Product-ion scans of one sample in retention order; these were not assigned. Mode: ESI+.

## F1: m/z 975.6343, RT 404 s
496.336 999
497.340 376
184.072 163
438.292 162
518.314 116
439.301 81
540.363 76
498.349 71
104.109 69
519.333 67

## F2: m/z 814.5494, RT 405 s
518.316 999
459.242 347
519.321 334
104.107 299
184.072 187
518.237 93
438.299 67
520.321 65
460.266 61
113.096 54

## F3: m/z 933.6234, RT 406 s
496.341 999
497.333 230
184.075 140
438.292 139
496.282 98
104.110 94
478.328 87
498.338 61
418.896 58
492.200 58

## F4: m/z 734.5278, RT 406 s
438.294 999
266.281 477
439.298 247
284.292 236
420.288 194
184.074 152
267.283 112
364.261 74
142.024 63
155.010 61

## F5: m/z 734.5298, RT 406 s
438.295 999
266.283 602
284.291 401
439.303 325
420.282 228
184.073 203
155.009 165
267.286 150
142.033 82
142.018 71

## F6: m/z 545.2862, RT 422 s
184.074 999
461.263 478
104.107 312
341.306 189
443.252 148
207.999 134
530.359 74
258.109 65
120.967 52
342.312 44

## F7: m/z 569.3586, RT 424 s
123.043 999
147.040 289
375.314 189
161.056 107
465.227 94
189.054 89
361.266 85
165.089 77
483.242 74
187.125 59

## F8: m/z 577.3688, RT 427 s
137.059 999
177.090 442
161.056 325
203.070 199
163.074 133
233.078 132
138.065 125
279.083 113
277.070 109
191.105 109

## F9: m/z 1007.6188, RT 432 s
482.319 999
524.369 426
526.290 365
464.313 319
341.299 313
483.326 309
184.073 259
483.249 107
526.374 100
216.063 99

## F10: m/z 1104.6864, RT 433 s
482.320 999
341.302 300
483.327 194
464.307 125
484.320 66
465.316 62
342.300 54
216.062 49
482.243 35
504.322 34

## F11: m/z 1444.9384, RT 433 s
482.319 999
483.322 223
963.636 183
964.624 109
482.243 52
524.359 47
484.303 42
484.344 33
965.643 33
341.308 32

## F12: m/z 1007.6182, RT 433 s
184.071 999
524.372 980
526.288 337
482.319 307
525.379 255
483.322 210
341.300 149
464.316 134
527.303 128
185.076 117

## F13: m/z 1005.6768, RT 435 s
524.368 999
184.072 809
482.323 472
525.374 341
526.286 216
341.300 206
185.073 175
483.323 106
526.243 74
526.378 65

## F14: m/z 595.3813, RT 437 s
313.150 999
177.088 462
191.104 314
151.077 183
137.057 163
178.092 155
149.057 140
300.146 140
163.071 120
161.061 97

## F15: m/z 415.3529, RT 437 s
151.077 999
191.104 220
177.088 140
152.080 125
205.118 85
107.085 62
145.099 57
192.113 56
177.156 53
341.245 52

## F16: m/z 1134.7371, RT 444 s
524.367 999
525.370 318
546.355 151
184.075 80
466.319 54
526.365 46
547.355 41
104.110 24
275.212 24
464.794 22

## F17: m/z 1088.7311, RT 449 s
466.323 999
467.331 377
312.320 113
477.265 77
645.412 61
468.321 58
667.375 53
216.073 49
349.139 49
442.254 48

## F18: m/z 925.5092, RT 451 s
337.271 999
282.277 332
338.271 290
283.283 162
300.287 101
337.230 79
339.283 72
81.071 67
133.091 59
137.130 57

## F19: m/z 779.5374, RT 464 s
401.262 999
402.266 237
184.071 133
403.270 34

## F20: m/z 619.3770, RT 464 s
540.013 999
539.990 907
477.985 550
558.013 537
475.991 302
331.950 300
199.002 243
199.018 243
135.120 235
393.956 230

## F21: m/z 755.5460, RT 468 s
401.261 999
184.070 414
402.268 319
377.262 283
377.219 95
378.260 94
403.268 79
402.198 50
379.245 42
260.147 35

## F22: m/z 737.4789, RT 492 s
737.477 999
184.072 796
185.073 102
403.277 90
641.437 71
640.436 65
404.285 54
693.461 49
186.075 38
124.995 35

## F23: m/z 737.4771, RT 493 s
737.480 999
184.071 556
185.076 84
403.281 48
641.426 46
640.421 45
594.420 34
693.440 27
735.495 22
404.275 19

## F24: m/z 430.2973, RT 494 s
120.081 999
166.088 207
121.082 139
167.078 61
107.050 53
95.089 42
93.072 40
144.083 40
103.055 38
149.063 36

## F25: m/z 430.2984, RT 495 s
120.080 999
166.083 218
121.088 105
118.081 69
107.050 58
149.101 44
149.119 35
131.049 34
131.984 33
211.077 33

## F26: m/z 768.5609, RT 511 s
184.070 999
395.275 415
396.281 191
627.546 85
185.074 78
123.127 71
203.168 69
587.219 51
151.124 49
176.140 49

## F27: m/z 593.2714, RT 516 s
593.272 999
591.462 241
533.256 146
321.236 136
534.247 84
105.111 65
564.245 62
492.255 61
203.172 54
489.272 49

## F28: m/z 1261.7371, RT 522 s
366.140 999
367.150 147
204.080 119
186.068 73
205.092 36
368.150 32
168.064 30
126.054 26
271.094 26
630.518 26

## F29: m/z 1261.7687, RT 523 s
366.139 999
204.084 241
186.070 120
367.137 92
573.516 50
572.512 45
367.082 30
127.045 28
368.105 27
690.255 27

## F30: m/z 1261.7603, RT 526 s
366.135 999
367.141 208
204.084 186
367.101 43
186.073 39
368.135 24

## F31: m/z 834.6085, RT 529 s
184.074 999
184.020 115
649.503 107
293.213 104
651.516 95
185.072 92
652.527 80
651.562 75
211.146 74
629.146 67

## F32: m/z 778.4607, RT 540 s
184.070 999
275.070 255
165.093 161
247.074 120
179.043 120
146.982 119
350.095 95
276.080 76
130.056 64
166.091 57

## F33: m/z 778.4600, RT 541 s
184.072 999
275.065 536
165.090 430
247.067 121
350.099 109
179.047 105
146.978 82
275.027 72
130.047 55
276.064 54

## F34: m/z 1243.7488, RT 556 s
366.137 999
204.088 246
367.140 148
368.131 77
186.071 40
536.490 38
538.542 31
144.066 30
325.113 23
170.104 22

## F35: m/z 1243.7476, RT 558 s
366.137 999
204.091 176
367.144 160
205.087 63
368.141 48
90.061 34
529.190 31
537.495 28

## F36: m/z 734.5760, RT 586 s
184.075 999
282.278 233
555.509 164
554.487 132
265.270 117
572.529 103
282.251 102
185.073 100
300.257 95
300.287 68

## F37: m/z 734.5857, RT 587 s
184.075 999
282.281 623
554.525 620
554.458 289
300.295 222
283.290 211
572.548 193
555.521 171
272.257 148
264.267 126

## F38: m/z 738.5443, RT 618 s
738.549 999
233.175 154
184.075 110
115.078 95
117.090 85
175.142 59
505.332 51
255.137 48
286.732 47
157.126 39

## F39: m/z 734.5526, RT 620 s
184.073 999
117.091 446
175.131 208
554.502 144
505.328 120
197.118 107
447.288 99
215.124 93
448.257 87
205.126 86

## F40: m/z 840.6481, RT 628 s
840.651 999
282.275 197
184.074 171
664.617 166
457.226 96
505.209 90
682.628 78
454.385 72
337.274 69
670.505 69

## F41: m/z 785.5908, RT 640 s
184.072 999
185.077 105
170.034 53
187.035 51
580.273 47
458.350 45
621.492 44
132.102 43
233.183 43
81.067 42

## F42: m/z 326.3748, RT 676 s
186.219 999
326.371 817
187.221 189
184.203 164
188.226 45

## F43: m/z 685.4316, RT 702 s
685.438 999
335.198 13
309.951 11
492.888 11
391.214 10
481.254 10
619.399 10
134.993 10
216.919 10
496.284 10

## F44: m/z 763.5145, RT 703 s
101.072 999
639.497 224
102.075 139
99.079 113
233.172 105
184.069 99
737.503 82
186.125 74
409.268 68
465.316 68

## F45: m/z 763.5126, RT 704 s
101.071 999
184.073 191
100.109 108
496.327 61
158.964 59
389.240 59
560.486 55
639.492 53
313.196 53
331.213 49

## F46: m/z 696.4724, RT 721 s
560.495 999
561.490 374
562.509 143
560.412 85
562.545 82
161.096 76
148.998 64
196.023 61
562.005 61
546.303 58

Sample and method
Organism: Mus musculus
Acquired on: maXis
Study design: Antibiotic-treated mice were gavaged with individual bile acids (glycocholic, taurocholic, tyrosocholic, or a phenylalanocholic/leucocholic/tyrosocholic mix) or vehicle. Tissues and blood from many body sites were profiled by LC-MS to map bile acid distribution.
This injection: health: healthy; background: antibiotic treated (ampicillin, vancomycin, neomycin, metronidazole); treatment: gavage of phenylalanocholic, leucocholic and tyrosocholic acid mix; extract: methanol-water (7:3); material: caecum; method: C18 reverse phase, ESI positive, maXis Impact HD
Data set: Antibiotic Mice All Tissue
MassIVE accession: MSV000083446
